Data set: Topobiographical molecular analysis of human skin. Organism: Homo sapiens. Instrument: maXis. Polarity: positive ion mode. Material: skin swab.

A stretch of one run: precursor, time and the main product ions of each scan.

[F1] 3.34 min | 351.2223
<peaks>
349.1582:100
235.0906:95
349.1976:88
277.1092:63
293.1339:63
227.1260:61
341.0204:61
123.0709:59
159.1245:59
165.1238:56
</peaks>

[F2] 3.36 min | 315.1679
<peaks>
279.1370:100
211.0742:28
280.1407:24
149.0599:23
225.0898:11
105.0327:10
241.0875:10
226.0917:8
297.1472:7
281.1416:7
</peaks>

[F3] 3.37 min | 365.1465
<peaks>
265.1438:100
251.1265:76
111.0400:73
111.1175:73
246.1201:65
285.2837:65
167.0763:62
169.1152:62
209.0871:62
243.1071:62
</peaks>

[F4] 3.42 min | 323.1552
<peaks>
285.2778:100
175.0719:68
321.1227:68
195.1766:57
317.0563:55
208.1107:53
217.1612:51
303.0702:45
192.1333:41
229.0927:40
</peaks>

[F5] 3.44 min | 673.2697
<peaks>
181.0482:100
343.0994:30
331.1565:22
325.1004:17
153.0509:17
141.0715:10
201.1262:9
313.0967:9
359.1156:9
224.1573:8
</peaks>

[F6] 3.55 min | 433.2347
<peaks>
307.1684:100
308.1709:26
107.0494:25
361.1759:20
189.1275:16
187.1104:16
350.1827:15
349.1791:15
131.0496:14
145.0659:13
</peaks>

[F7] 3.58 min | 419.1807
<peaks>
205.0849:100
235.0950:52
265.1057:52
217.0859:47
145.0647:32
190.0611:32
173.0589:29
167.0712:28
401.1624:26
203.0725:24
</peaks>

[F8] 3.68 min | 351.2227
<peaks>
349.1980:100
103.0540:30
155.1048:28
205.1185:28
205.9879:28
123.0399:26
173.1252:26
247.0876:26
246.0574:25
152.0766:24
</peaks>

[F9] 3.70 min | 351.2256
<peaks>
349.1995:100
349.1637:30
335.3022:22
167.0350:21
183.9736:21
227.0779:21
105.0720:20
177.0529:20
241.1115:20
295.2449:20
</peaks>

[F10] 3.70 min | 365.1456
<peaks>
247.0815:100
195.0972:85
225.1035:65
316.2072:65
105.0353:58
155.1098:58
309.1739:58
336.6797:55
229.0784:52
243.0979:52
</peaks>

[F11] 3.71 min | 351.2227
<peaks>
349.1977:100
349.1631:88
149.1343:68
149.0930:65
152.0988:65
335.9361:62
265.8152:59
274.0957:59
280.0591:59
333.1143:59
</peaks>

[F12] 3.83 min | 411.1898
<peaks>
217.0823:100
218.0870:21
409.2213:10
408.2150:8
411.1919:5
158.9715:5
235.0921:5
168.0619:5
127.9934:5
250.0813:5
</peaks>

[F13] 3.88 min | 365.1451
<peaks>
363.2224:100
219.0933:72
222.1023:72
190.0308:58
314.1178:56
333.1309:53
267.1191:42
</peaks>

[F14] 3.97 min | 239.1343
<peaks>
163.0752:100
105.0335:37
164.0785:11
237.1093:4
106.0366:4
123.0428:3
</peaks>

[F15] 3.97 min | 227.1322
<peaks>
186.9575:100
82.9500:53
153.0616:53
192.9886:53
121.9662:51
100.1165:49
173.1255:49
120.9517:45
114.9666:43
209.0728:43
</peaks>

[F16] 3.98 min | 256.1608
<peaks>
163.0749:100
105.0331:20
164.0772:18
239.1185:5
89.0649:4
239.1492:4
165.0840:4
187.1702:4
195.0073:3
236.1976:3
</peaks>

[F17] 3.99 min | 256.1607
<peaks>
163.0753:100
105.0331:35
164.0795:18
131.1049:5
117.0920:4
239.1265:4
146.1245:4
123.1128:4
142.0461:4
181.0942:4
</peaks>

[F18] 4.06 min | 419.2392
<peaks>
401.2159:100
213.1105:92
227.1277:76
245.1386:51
383.2050:43
402.2221:23
231.1211:21
171.1035:17
167.0652:17
157.0870:16
</peaks>

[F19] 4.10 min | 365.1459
<peaks>
135.0449:100
266.0583:96
124.1185:93
279.1150:89
328.2516:89
345.1262:82
323.2281:75
324.1546:75
205.9395:71
363.2036:71
</peaks>

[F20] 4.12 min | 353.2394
<peaks>
351.2125:100
167.1096:45
241.9521:43
313.3099:38
160.9857:35
209.1187:35
344.7127:35
225.9469:34
244.0999:34
223.1381:32
</peaks>

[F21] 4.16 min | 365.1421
<peaks>
150.1363:100
152.0498:83
250.0845:83
353.1353:83
125.0950:76
313.1038:76
149.0954:69
190.0665:69
241.0375:69
249.1077:69
</peaks>

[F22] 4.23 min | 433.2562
<peaks>
245.1381:100
227.1253:60
415.2328:44
397.2206:22
295.1483:17
246.1433:16
307.1971:11
235.1384:11
416.2456:11
93.0697:10
</peaks>

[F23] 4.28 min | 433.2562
<peaks>
415.2309:100
227.1263:91
245.1379:67
397.2180:34
416.2348:27
228.1340:17
97.1007:13
398.2231:12
171.0987:11
189.1110:10
</peaks>

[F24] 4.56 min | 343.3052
<peaks>
240.2319:100
163.0747:35
241.2348:16
105.0320:13
164.0742:6
341.2639:5
173.0962:4
170.9350:4
240.1617:3
230.1049:3
</peaks>

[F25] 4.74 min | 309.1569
<peaks>
277.1222:100
162.0645:95
161.0598:89
147.0424:77
107.0490:73
133.0600:72
267.1001:70
229.0863:63
255.0978:56
166.0754:53
</peaks>

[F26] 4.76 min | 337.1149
<peaks>
273.0565:100
151.1489:85
163.0532:85
224.0561:85
317.0633:85
268.1638:78
143.0834:74
255.2133:74
293.1648:74
302.0684:74
</peaks>

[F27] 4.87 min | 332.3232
<peaks>
149.0585:100
105.0331:26
158.9604:24
277.1787:24
279.1868:24
261.2217:23
297.2058:23
293.9791:22
159.1020:21
297.1476:21
</peaks>

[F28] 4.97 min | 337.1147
<peaks>
161.9129:100
187.1532:100
163.0787:91
226.0845:91
79.1008:87
297.0584:87
297.2641:87
335.2218:57
</peaks>

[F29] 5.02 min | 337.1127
<peaks>
335.2173:100
299.0664:65
215.0657:55
305.1447:55
297.9902:53
196.9416:50
283.0382:50
216.9182:48
335.1840:35
</peaks>

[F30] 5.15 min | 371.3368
<peaks>
268.2619:100
269.2658:19
270.2724:5
135.0842:4
355.2418:4
118.0503:4
209.1158:4
354.3131:3
</peaks>

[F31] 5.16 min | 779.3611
<peaks>
437.1924:100
438.1978:27
365.1366:17
439.2032:14
119.0861:10
366.2288:8
367.2389:7
103.0520:6
117.0673:6
417.2293:6
</peaks>

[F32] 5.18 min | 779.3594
<peaks>
437.1914:100
438.1968:34
365.1336:12
732.1082:11
439.1993:11
735.0536:9
249.9525:8
250.0909:8
351.2152:8
735.4310:8
</peaks>

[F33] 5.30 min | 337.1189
<peaks>
335.2154:100
125.0906:64
214.8967:49
265.1220:49
335.1780:49
123.0422:47
219.0699:47
295.9629:42
</peaks>

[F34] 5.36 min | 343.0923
<peaks>
149.0589:100
105.0334:84
163.0744:53
283.0259:45
267.0186:28
212.9874:15
106.0352:14
238.9973:14
168.9936:13
176.9974:12
</peaks>

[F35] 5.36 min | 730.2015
<peaks>
416.0632:100
434.0767:92
149.0596:31
435.0779:25
417.0678:20
160.9885:14
179.0020:14
215.0203:14
105.0344:13
197.0121:12
</peaks>

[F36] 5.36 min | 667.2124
<peaks>
353.0770:100
354.0767:31
355.0776:13
149.0602:4
260.1120:4
109.0981:4
195.9773:4
240.0600:4
337.1323:4
653.2894:4
</peaks>

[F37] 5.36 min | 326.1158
<peaks>
105.0328:100
149.0590:85
285.2780:81
267.2632:77
106.0375:41
225.0662:24
168.9807:21
268.2843:19
309.2076:19
173.0170:19
</peaks>

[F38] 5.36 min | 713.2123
<peaks>
399.0727:100
417.0811:35
197.0100:21
160.9902:20
400.0741:19
105.0327:15
178.9990:14
149.0589:14
215.0190:13
418.0936:13
</peaks>

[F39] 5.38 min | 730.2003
<peaks>
416.0646:100
434.0736:79
149.0592:41
179.0022:26
435.0787:23
417.0654:17
105.0316:13
337.1023:12
160.9924:11
730.1914:10
</peaks>

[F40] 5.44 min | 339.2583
<peaks>
337.1035:100
141.9584:9
253.1136:8
212.0840:5
223.1005:5
301.1882:5
140.9984:4
184.0574:4
154.9985:3
170.0369:3
</peaks>

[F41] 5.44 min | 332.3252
<peaks>
149.0589:100
105.0328:52
150.0620:30
207.1540:6
289.9129:5
281.2511:5
109.0981:4
193.0798:4
206.0852:4
213.9680:4
</peaks>

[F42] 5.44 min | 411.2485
<peaks>
409.1964:100
388.2751:7
389.1907:7
404.2017:6
102.0896:6
113.9627:6
265.0833:6
266.0876:6
327.1577:6
121.0567:5
</peaks>

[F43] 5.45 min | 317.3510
<peaks>
149.0589:100
150.0618:28
105.0334:14
196.0443:10
105.0721:9
159.9684:8
167.1483:8
263.2349:8
243.2125:8
280.2290:8
</peaks>

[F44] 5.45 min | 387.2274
<peaks>
191.1064:100
237.1482:37
173.0946:20
192.1092:12
132.0588:10
119.0873:9
131.0458:9
121.1049:9
174.0985:8
158.0713:7
</peaks>

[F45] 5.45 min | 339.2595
<peaks>
337.1046:100
163.0813:11
212.0848:10
223.1001:7
244.0721:7
141.9572:6
213.0878:6
247.1162:5
97.9698:5
230.0913:5
</peaks>

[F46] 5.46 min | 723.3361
<peaks>
337.1033:100
338.1074:23
339.2449:11
409.1970:11
346.1281:8
166.9248:7
388.6889:7
341.1087:7
145.1026:6
283.2056:6
</peaks>

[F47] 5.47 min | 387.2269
<peaks>
191.1073:100
237.1458:50
147.0762:12
192.1088:11
135.0823:10
173.0968:10
117.0682:8
115.0498:7
184.0520:7
175.1141:6
</peaks>

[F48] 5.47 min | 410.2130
<peaks>
247.0630:100
147.1212:92
167.1098:88
251.1265:85
359.2592:85
195.1184:77
231.2253:77
233.1460:77
290.0620:77
403.7063:77
</peaks>

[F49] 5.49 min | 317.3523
<peaks>
149.0590:100
105.0340:27
150.0634:18
223.0661:10
159.9672:8
203.1389:8
230.0718:8
294.9070:8
253.1974:7
91.0534:7
</peaks>

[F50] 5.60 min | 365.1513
<peaks>
363.1555:100
323.1657:7
237.2285:6
105.0354:6
143.0788:5
207.0138:5
325.1399:5
232.0726:5
152.0965:4
243.0990:4
</peaks>

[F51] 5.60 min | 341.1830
<peaks>
191.1071:100
325.1429:33
173.0962:27
133.0660:21
163.0727:19
192.1108:19
326.1492:12
147.0773:10
105.0351:10
135.0764:9
</peaks>

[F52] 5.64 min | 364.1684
<peaks>
233.0729:100
91.9777:96
115.0583:96
345.6804:89
303.0263:85
105.0353:81
223.1286:78
161.1320:74
145.0258:70
147.0439:70
</peaks>

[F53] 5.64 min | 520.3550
<peaks>
184.0720:100
104.1070:43
124.9996:37
502.3409:24
103.8487:23
123.1171:23
125.0905:22
370.1478:22
154.0938:20
182.1552:20
</peaks>

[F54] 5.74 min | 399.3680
<peaks>
296.2943:100
297.2976:21
191.1069:11
209.1146:8
173.0967:6
296.2558:4
353.1609:4
375.1988:4
198.9584:4
252.1672:3
</peaks>

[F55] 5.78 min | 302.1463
<peaks>
163.0744:100
105.0329:29
164.0782:19
170.9766:4
180.0737:4
225.2154:4
111.9637:4
157.1195:4
178.9975:3
213.2415:3
</peaks>

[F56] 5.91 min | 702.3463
<peaks>
365.1354:100
163.0747:28
343.1541:12
105.0339:8
344.1546:4
164.0778:3
</peaks>

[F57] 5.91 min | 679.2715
<peaks>
337.1041:100
365.1330:58
339.1102:11
366.1377:10
338.1083:7
677.3386:7
297.1953:6
287.0559:6
313.0510:6
632.3158:6
</peaks>

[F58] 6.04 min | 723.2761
<peaks>
381.1085:100
382.1118:41
383.1084:12
163.0745:8
105.0326:5
268.0729:5
687.4100:5
516.9968:5
553.2979:5
384.1140:4
</peaks>

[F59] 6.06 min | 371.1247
<peaks>
163.0748:100
105.0334:96
106.0348:22
253.0146:17
310.0976:17
369.1476:13
368.1436:13
359.0406:10
164.0778:9
293.0313:9
</peaks>

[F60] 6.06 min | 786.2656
<peaks>
444.0967:100
462.1072:49
105.0328:36
445.0996:28
197.0173:16
463.1108:13
160.9893:12
178.9996:11
245.0733:9
201.0236:8
</peaks>

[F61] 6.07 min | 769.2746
<peaks>
427.1060:100
445.1156:21
428.1113:18
105.0323:15
365.1445:14
163.0729:13
366.1319:11
767.4561:10
237.0448:9
366.1807:9
</peaks>

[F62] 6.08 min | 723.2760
<peaks>
381.1086:100
382.1125:38
383.1056:11
381.0596:4
256.0749:4
540.3131:4
344.1888:4
363.2873:4
105.0313:4
155.1074:3
</peaks>

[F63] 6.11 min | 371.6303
<peaks>
163.0745:100
105.0332:50
370.1115:33
164.0809:15
313.0588:13
369.1070:12
295.0468:10
352.7841:10
241.0189:9
307.1378:8
</peaks>

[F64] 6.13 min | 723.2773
<peaks>
381.1091:100
382.1146:19
383.1111:18
415.2358:4
721.3911:4
381.1720:3
384.1161:3
590.3034:3
</peaks>

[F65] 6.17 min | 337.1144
<peaks>
335.2025:100
107.0848:84
253.9667:71
292.0188:64
311.0702:64
333.1070:64
215.9208:61
247.1691:61
260.1665:61
319.8627:61
</peaks>

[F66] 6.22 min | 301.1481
<peaks>
245.0807:100
258.2497:94
257.2505:88
142.1220:79
202.1682:76
189.0237:67
276.2560:67
113.0624:64
221.0991:64
175.1456:58
</peaks>

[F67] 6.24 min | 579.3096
<peaks>
301.1388:100
302.1430:22
579.3158:17
223.1524:9
398.3192:8
556.7166:8
524.2045:7
227.1378:7
306.2048:7
319.1555:7
</peaks>

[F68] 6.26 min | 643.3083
<peaks>
365.1339:100
366.1381:34
301.1397:10
333.2304:8
270.0098:7
281.1715:7
368.1462:7
169.0918:6
389.2493:6
401.2251:6
</peaks>

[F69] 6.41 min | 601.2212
<peaks>
423.3644:100
393.2563:79
177.1137:73
243.0169:73
415.2234:70
159.1218:67
283.2755:67
479.1376:64
594.9155:64
227.1241:61
</peaks>

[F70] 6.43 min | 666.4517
<peaks>
184.0714:100
249.1171:17
277.1793:16
298.7432:16
352.1326:14
390.9574:13
124.9997:13
337.1214:13
370.1554:13
168.2011:12
</peaks>

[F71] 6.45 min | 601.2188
<peaks>
593.9241:100
560.7208:60
179.0108:57
294.2041:55
312.3023:55
428.2725:55
233.0684:52
289.1720:52
526.0728:52
530.0795:52
</peaks>

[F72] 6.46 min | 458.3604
<peaks>
315.1777:100
441.3227:56
209.1129:21
442.3300:21
291.2290:15
316.1830:15
121.0632:14
228.1368:9
318.1902:9
119.0439:8
</peaks>

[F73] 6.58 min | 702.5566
<peaks>
685.5084:100
700.3974:52
686.5118:40
177.1111:32
700.4763:30
657.7482:28
365.1325:27
218.1467:26
295.2176:24
125.1305:23
</peaks>

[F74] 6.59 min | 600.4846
<peaks>
583.4359:100
133.0853:30
584.4423:29
415.2556:24
177.1799:23
311.2068:23
177.1089:22
593.9133:22
407.3170:20
301.2783:18
</peaks>

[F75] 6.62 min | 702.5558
<peaks>
685.5164:100
685.4605:43
105.0333:39
156.1516:39
686.5178:36
301.0431:33
371.2465:33
146.1100:32
418.2637:32
605.4478:32
</peaks>

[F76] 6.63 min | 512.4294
<peaks>
495.3884:100
327.1998:37
133.0871:36
496.3882:34
221.1385:33
406.2479:18
301.2754:17
257.2491:16
245.1479:13
283.1810:12
</peaks>

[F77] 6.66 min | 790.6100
<peaks>
773.5609:100
267.1654:32
774.5602:26
591.3453:22
136.0959:17
183.2006:17
293.1922:17
622.3273:17
290.8615:16
347.8279:16
</peaks>

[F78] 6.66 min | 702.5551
<peaks>
685.5131:100
503.3022:64
686.5152:48
503.8096:44
266.1702:43
463.2270:39
117.0932:38
495.2337:38
486.3061:36
687.5193:36
</peaks>

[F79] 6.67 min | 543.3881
<peaks>
541.3380:100
354.2004:97
156.0995:84
133.0861:81
456.7502:81
296.1952:77
339.2312:77
501.8660:77
279.2315:74
134.9249:71
</peaks>

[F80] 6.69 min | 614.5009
<peaks>
597.4542:100
598.4555:40
599.4717:34
415.2551:32
221.1380:24
311.2459:22
134.0911:22
315.2888:16
372.2329:16
265.1664:16
</peaks>

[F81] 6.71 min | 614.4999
<peaks>
597.4544:100
598.4599:55
415.2535:39
325.1968:20
177.1121:18
326.1959:17
416.2568:17
600.4506:14
309.1854:13
225.1916:12
</peaks>

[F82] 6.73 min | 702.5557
<peaks>
685.5123:100
503.2930:47
133.0837:39
221.1355:36
686.5027:34
252.0251:33
365.2396:29
649.4131:29
106.0709:28
131.0685:28
</peaks>

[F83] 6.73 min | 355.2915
<peaks>
313.2883:100
233.0336:60
335.6957:58
163.1472:55
</peaks>

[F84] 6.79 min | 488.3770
<peaks>
217.9647:100
433.3375:81
161.1346:71
233.8293:71
235.9745:71
188.1145:68
395.1156:68
357.7117:64
484.7900:64
193.9951:61
</peaks>

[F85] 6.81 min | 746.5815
<peaks>
729.5317:100
274.0990:44
384.2370:42
730.5318:42
205.1443:41
467.3181:39
265.1673:36
307.2635:36
420.1484:36
224.1693:34
</peaks>

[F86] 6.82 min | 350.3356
<peaks>
151.0958:100
333.2980:33
133.0833:20
152.1004:15
341.2004:8
184.2112:8
267.1590:8
267.8972:7
272.0917:7
295.7442:7
</peaks>

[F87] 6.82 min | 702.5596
<peaks>
685.5077:100
133.0872:54
686.5184:48
597.7322:44
699.4304:38
271.2569:37
685.4152:35
686.6232:34
113.1005:32
131.0754:32
</peaks>

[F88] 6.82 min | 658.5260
<peaks>
641.4852:100
643.4963:30
177.1116:27
133.0869:24
315.2833:23
460.2799:17
642.4895:17
179.1199:15
416.2090:15
121.1027:14
</peaks>

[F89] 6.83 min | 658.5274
<peaks>
641.4866:100
177.1114:42
642.4935:36
643.4851:32
133.0872:29
459.2685:21
315.2915:20
337.1069:19
553.4427:19
515.2623:17
</peaks>

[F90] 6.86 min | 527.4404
<peaks>
509.4023:100
327.1987:59
510.4031:25
177.1121:24
183.2050:16
271.2635:14
328.2046:14
511.4108:14
133.0862:11
221.1368:11
</peaks>

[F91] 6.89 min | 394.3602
<peaks>
195.1223:100
377.3243:43
378.3300:26
133.0850:16
196.1261:16
197.1273:8
129.9962:6
346.9419:5
375.2177:5
107.0693:5
</peaks>

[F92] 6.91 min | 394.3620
<peaks>
195.1225:100
377.3246:76
133.0829:24
378.3264:21
177.1100:17
141.1636:13
183.2078:12
196.1272:12
125.1306:7
143.1120:7
</peaks>

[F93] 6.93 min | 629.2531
<peaks>
261.1110:100
445.3677:61
307.1972:50
189.0127:41
285.0889:41
557.5991:41
570.3468:41
133.0974:39
437.9335:39
164.0811:38
</peaks>

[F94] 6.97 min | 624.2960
<peaks>
163.0755:100
105.0330:49
221.1162:23
369.1273:16
247.9356:10
622.0149:9
133.0654:9
222.1468:9
185.0946:8
197.1286:8
</peaks>

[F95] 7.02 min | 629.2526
<peaks>
622.9402:100
163.0761:67
261.1137:56
429.3634:46
135.0773:43
135.1166:39
143.0002:39
438.3621:39
248.1547:38
340.7193:36
</peaks>

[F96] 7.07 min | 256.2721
<peaks>
139.1113:100
213.9241:49
239.1459:47
174.9876:44
215.2055:44
103.0762:42
220.2011:40
235.8889:38
117.0931:36
131.1093:35
</peaks>

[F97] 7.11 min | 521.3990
<peaks>
512.8723:100
513.3718:42
515.3474:34
515.8541:27
133.0862:20
243.1605:20
102.0698:20
514.3740:18
178.0968:17
422.1515:17
</peaks>

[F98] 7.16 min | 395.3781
<peaks>
145.0991:100
241.1969:61
133.1032:58
275.2711:54
201.1659:50
131.0853:47
173.1309:47
213.1622:45
283.2424:43
91.0573:41
</peaks>

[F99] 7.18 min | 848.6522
<peaks>
831.6105:100
846.5153:87
832.5984:66
839.4681:63
176.1363:61
809.3741:61
607.7625:58
463.1328:55
162.1229:53
177.1139:53
</peaks>

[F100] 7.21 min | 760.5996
<peaks>
743.5516:100
755.5263:66
107.0890:51
496.3714:51
117.0910:47
414.1954:47
133.0929:45
261.0331:45
591.4684:45
353.2699:43
</peaks>

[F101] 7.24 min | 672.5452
<peaks>
655.4954:100
656.4999:67
511.2851:57
285.2752:55
309.1879:43
669.4669:43
221.1434:41
459.2744:38
364.8883:36
476.3700:36
</peaks>

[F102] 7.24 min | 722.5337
<peaks>
239.1001:100
188.1037:93
373.1107:89
107.0828:86
234.1275:82
691.4557:82
718.5475:82
719.2974:82
719.5549:82
239.0785:79
</peaks>

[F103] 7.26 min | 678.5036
<peaks>
177.1087:100
366.1349:91
507.3235:85
95.0868:82
272.1935:71
417.3009:71
239.8355:68
258.9368:68
365.2911:68
107.9694:65
</peaks>

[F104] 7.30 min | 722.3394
<peaks>
481.8927:100
438.7789:96
181.1078:92
105.0321:88
141.0929:88
259.1480:88
346.1320:88
506.7461:88
137.0929:84
183.1012:84
</peaks>

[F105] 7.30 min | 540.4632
<peaks>
523.4189:100
524.4209:32
327.1933:20
241.2508:15
177.1110:11
265.1643:11
117.0911:11
221.1369:11
285.2805:10
157.1196:8
</peaks>

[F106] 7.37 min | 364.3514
<peaks>
151.0953:100
347.3138:78
348.3169:60
133.0827:32
106.0361:31
107.9672:31
114.0263:31
158.9619:31
117.9984:29
243.1013:26
</peaks>

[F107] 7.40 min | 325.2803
<peaks>
285.2777:100
267.2641:72
303.2868:63
97.0980:54
292.1548:46
229.0266:44
266.7951:44
269.1449:43
98.9167:41
215.1999:41
</peaks>

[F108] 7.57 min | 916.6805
<peaks>
677.9767:100
309.2831:65
789.9784:60
565.9641:52
135.1160:42
310.2803:33
185.9501:29
245.9328:29
657.9755:29
340.9210:26
</peaks>

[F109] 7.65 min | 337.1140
<peaks>
230.0659:100
324.2479:92
276.2231:88
277.8412:84
91.0554:76
236.0999:76
335.2148:60
313.2056:52
</peaks>

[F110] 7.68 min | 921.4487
<peaks>
789.9887:100
677.9771:70
565.9591:31
321.9305:29
678.9696:29
341.9360:27
453.9529:25
657.9616:25
603.5313:20
339.9400:19
</peaks>

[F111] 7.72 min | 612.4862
<peaks>
395.3696:100
567.4442:100
210.1665:93
205.1045:89
464.8501:86
229.1620:82
563.3839:82
177.0890:79
332.2078:79
345.1485:79
</peaks>

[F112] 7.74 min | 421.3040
<peaks>
195.1206:100
251.0475:80
339.1799:69
405.3486:69
337.1164:58
109.9782:51
354.1877:49
356.3556:47
380.2449:47
397.2288:47
</peaks>

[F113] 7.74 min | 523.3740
<peaks>
521.2169:100
521.3466:80
211.0927:30
309.2686:30
161.0816:26
423.2552:26
485.3812:24
502.1150:24
520.3834:24
290.2175:23
</peaks>

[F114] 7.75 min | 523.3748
<peaks>
521.2125:100
521.3442:81
309.2751:26
203.0226:24
439.1198:21
520.3709:21
283.1752:20
497.8738:20
211.0974:19
455.1364:18
</peaks>

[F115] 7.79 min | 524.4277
<peaks>
522.3414:100
479.3996:97
521.3516:92
285.2755:74
283.1753:72
507.3723:67
521.2122:67
265.1575:59
243.1472:56
366.1272:56
</peaks>

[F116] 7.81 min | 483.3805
<peaks>
227.1266:100
435.3688:81
481.8137:62
480.3922:55
143.1096:45
429.9074:45
481.5693:45
393.2369:43
188.1036:41
225.1079:40
</peaks>

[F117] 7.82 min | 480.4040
<peaks>
435.3683:100
125.0980:53
239.2327:47
463.3542:40
171.0992:38
225.1109:38
241.2506:38
227.1284:35
189.1155:34
239.1478:34
</peaks>

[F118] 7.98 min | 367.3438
<peaks>
365.1351:100
173.1516:7
101.0577:6
213.1631:6
253.1626:6
281.0482:6
</peaks>
